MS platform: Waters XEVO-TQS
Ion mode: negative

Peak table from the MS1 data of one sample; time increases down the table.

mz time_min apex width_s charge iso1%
133.297 0.27 2.6e7 6 - -
79.055 0.27 1.8e7 8 - -
78.606 0.27 1.3e7 8 - -
79.183 0.27 1.3e7 12 - -
96.858 0.27 1.3e7 16 - -
79.247 0.27 1.2e7 8 - -
195.029 0.27 1.1e7 12 - -
97.178 0.27 1.1e7 20 - -
134.706 0.31 3.3e7 6 - -
134.898 0.31 3.2e7 6 - -
132.849 0.31 3.1e7 8 - -
266.939 0.31 3.0e7 8 - -
135.090 0.31 2.9e7 6 - -
132.657 0.31 2.9e7 8 - -
134.834 0.31 2.9e7 6 - -
135.026 0.31 2.7e7 6 - -
134.642 0.31 2.4e7 6 - -
135.154 0.31 2.3e7 8 - -
134.578 0.31 2.3e7 6 - -
366.825 0.31 1.9e7 10 - -
132.465 0.31 1.9e7 12 - -
134.514 0.31 1.7e7 8 - -
134.386 0.31 1.5e7 8 - -
132.401 0.31 1.5e7 8 - -
135.218 0.31 1.4e7 6 - -
266.555 0.31 1.4e7 8 - -
134.322 0.31 1.3e7 6 - -
242.863 0.31 8.9e6 8 - -
310.928 0.31 7.2e6 10 - -
311.056 0.31 6.8e6 10 - -
289.094 0.31 6.3e6 8 - -
288.966 0.31 6.3e6 10 - -
324.887 0.31 6.0e6 12 - -
272.894 0.31 5.8e6 8 - -
281.218 0.31 5.6e6 14 - -
311.184 0.31 5.6e6 18 - -
324.630 0.31 5.5e6 18 - -
454.989 0.31 5.5e6 8 - -
455.053 0.31 5.5e6 12 - -
179.020 0.31 5.5e6 8 - -
325.079 0.31 5.4e6 12 - -
310.800 0.31 5.4e6 16 - -
455.245 0.31 5.3e6 10 - -
310.992 0.31 5.3e6 10 - -
325.015 0.31 5.3e6 12 - -
324.823 0.31 5.2e6 10 - -
311.120 0.31 5.0e6 12 - -
178.956 0.31 4.9e6 14 - -
132.337 0.34 1.0e7 8 - -
310.864 0.34 4.8e6 10 - -
310.672 0.34 2.8e6 22 - -
324.695 0.34 2.5e6 16 - -
325.527 0.34 2.3e6 14 - -
325.911 0.34 2.2e6 14 - -
310.736 0.37 3.0e6 14 - -
153.982 0.37 2.6e6 12 - -
258.615 0.44 2.9e6 8 - -
281.282 0.44 2.1e6 12 - -
345.568 0.44 1.6e6 10 - -
585.724 0.44 1.5e6 10 - -
154.302 0.48 2.1e6 10 - -
150.780 0.48 1.7e6 12 - -
151.292 0.48 1.5e6 14 - -
283.331 0.54 2.0e6 14 - -
123.563 0.54 1.8e6 16 - -
150.716 0.54 1.3e6 16 - -
281.858 0.58 1.2e6 14 - -
325.719 0.58 9.1e5 20 - -
96.666 0.61 1.4e6 24 - -
163.843 0.61 1.2e6 14 - -
455.501 0.61 1.0e6 14 - -
312.465 0.61 9.7e5 14 - -
455.117 0.65 2.1e6 16 - -
454.861 0.65 1.9e6 8 - -
136.563 0.65 1.8e6 14 - -
324.695 0.65 1.6e6 29 - -
454.669 0.65 1.5e6 8 - -
133.938 0.65 9.2e5 8 - -
455.309 0.68 1.7e6 8 - -
282.883 0.68 1.1e6 12 - -
339.421 0.68 1.1e6 16 - -
163.587 0.68 8.7e5 10 - -
297.290 0.68 5.8e5 12 - -
95.385 0.71 1.0e6 16 - -
188.626 0.71 9.8e5 18 - -
254.773 0.75 1.1e6 27 - -
97.178 0.75 8.2e5 27 - -
194.965 0.78 1.7e6 29 - -
97.050 0.78 1.5e6 20 - -
339.293 0.78 1.2e6 41 - -
232.745 0.78 8.9e5 18 - -
229.992 0.82 4.5e6 12 - -
230.056 0.82 4.3e6 8 - -
229.864 0.82 4.1e6 12 - -
229.736 0.82 2.5e6 10 - -
230.120 0.82 2.4e6 16 - -
230.248 0.82 2.3e6 12 - -
229.800 0.82 2.2e6 10 - -
229.544 0.82 2.2e6 12 - -
229.928 0.82 2.1e6 12 - -
229.672 0.82 1.8e6 16 - -
188.818 0.82 1.8e6 18 - -
230.312 0.82 1.7e6 12 - -
189.074 0.82 1.4e6 16 - -
219.234 0.82 1.4e6 24 - -
195.093 0.82 9.6e5 16 - -
96.794 0.82 8.3e5 24 - -
338.781 0.85 1.5e6 31 - -
339.037 0.85 1.4e6 22 - -
234.795 0.85 1.2e6 16 - -
164.100 0.88 2.2e6 14 - -
189.010 0.88 2.1e6 22 - -
188.946 0.88 1.9e6 16 - -
189.266 0.88 1.9e6 18 - -
61.315 0.88 1.4e6 27 - -
255.413 0.88 1.3e6 16 - -
189.138 0.88 1.3e6 20 - -
383.280 0.88 1.1e6 16 - -
231.145 0.88 8.9e5 16 - -
325.335 0.92 3.3e6 8 - -
188.882 0.92 1.6e6 27 - -
255.285 0.92 1.4e6 39 - -
163.651 0.92 1.2e6 20 - -
164.292 0.95 2.7e6 14 - -
163.971 0.95 2.0e6 24 - -
163.779 0.95 1.9e6 20 - -
164.035 0.95 1.5e6 27 - -
191.123 0.95 1.4e6 14 - -
254.837 0.95 1.3e6 55 - -
164.164 0.95 1.3e6 27 - -
283.395 0.95 1.3e6 29 - -
163.907 0.95 9.9e5 27 - -
324.630 0.99 2.2e6 12 - -
275.967 0.99 1.9e6 12 - -
255.093 0.99 1.6e6 22 - -
275.839 0.99 1.5e6 14 - -
275.903 0.99 1.2e6 18 - -
191.251 0.99 1.2e6 35 - -
164.420 0.99 1.1e6 12 - -
275.775 1.02 1.5e6 14 - -
276.288 1.02 1.3e6 14 - -
195.029 1.02 9.1e5 22 - -
236.075 1.02 9.1e5 16 - -
276.159 1.05 1.7e6 10 - -
133.681 1.05 1.7e6 12 - -
275.711 1.05 1.5e6 12 - -
275.647 1.05 1.4e6 16 - -
276.031 1.05 1.1e6 16 - -
326.167 1.05 9.5e5 29 - -
276.352 1.05 9.1e5 16 - -
134.002 1.09 4.0e6 8 - -
311.953 1.09 3.3e6 8 - -
133.938 1.09 3.0e6 14 - -
133.809 1.09 2.8e6 8 - -
312.337 1.09 2.7e6 6 - -
134.258 1.09 2.6e6 8 - -
134.130 1.09 2.5e6 12 - -
311.889 1.09 2.5e6 12 - -
134.066 1.09 2.2e6 10 - -
311.825 1.09 2.1e6 10 - -
134.194 1.09 2.0e6 8 - -
312.401 1.09 1.9e6 12 - -
312.145 1.09 1.8e6 14 - -
133.745 1.09 1.8e6 10 - -
133.873 1.09 1.7e6 18 - -
172.616 1.12 4.5e6 20 - -
134.450 1.12 3.2e6 77 - -
325.527 1.12 2.2e6 45 - -
311.761 1.12 1.8e6 12 - -
137.075 1.12 9.6e5 12 - -
173.065 1.16 6.1e6 12 - -
173.001 1.16 5.9e6 10 - -
173.129 1.16 5.1e6 20 - -
172.680 1.16 5.1e6 10 - -
311.312 1.16 4.8e6 14 - -
310.928 1.16 4.4e6 8 - -
311.248 1.16 4.2e6 8 - -
310.864 1.16 4.1e6 8 - -
172.488 1.16 4.0e6 18 - -
172.552 1.16 3.8e6 20 - -
311.376 1.16 3.7e6 10 - -
181.838 1.16 3.7e6 6 - -
311.184 1.16 3.6e6 8 - -
310.672 1.16 3.4e6 10 - -
182.158 1.16 3.3e6 12 - -
182.094 1.16 3.2e6 6 - -
311.440 1.16 3.1e6 16 - -
182.286 1.16 2.8e6 12 - -
181.774 1.16 2.8e6 12 - -
181.902 1.16 2.8e6 8 - -
181.966 1.16 2.8e6 12 - -
181.710 1.16 2.5e6 6 - -
172.424 1.16 2.3e6 20 - -
310.608 1.16 2.3e6 12 - -
182.222 1.16 2.3e6 10 - -
181.582 1.16 2.1e6 12 - -
182.030 1.16 1.9e6 10 - -
311.504 1.16 1.8e6 16 - -
311.632 1.16 1.8e6 18 - -
310.544 1.16 1.7e6 14 - -
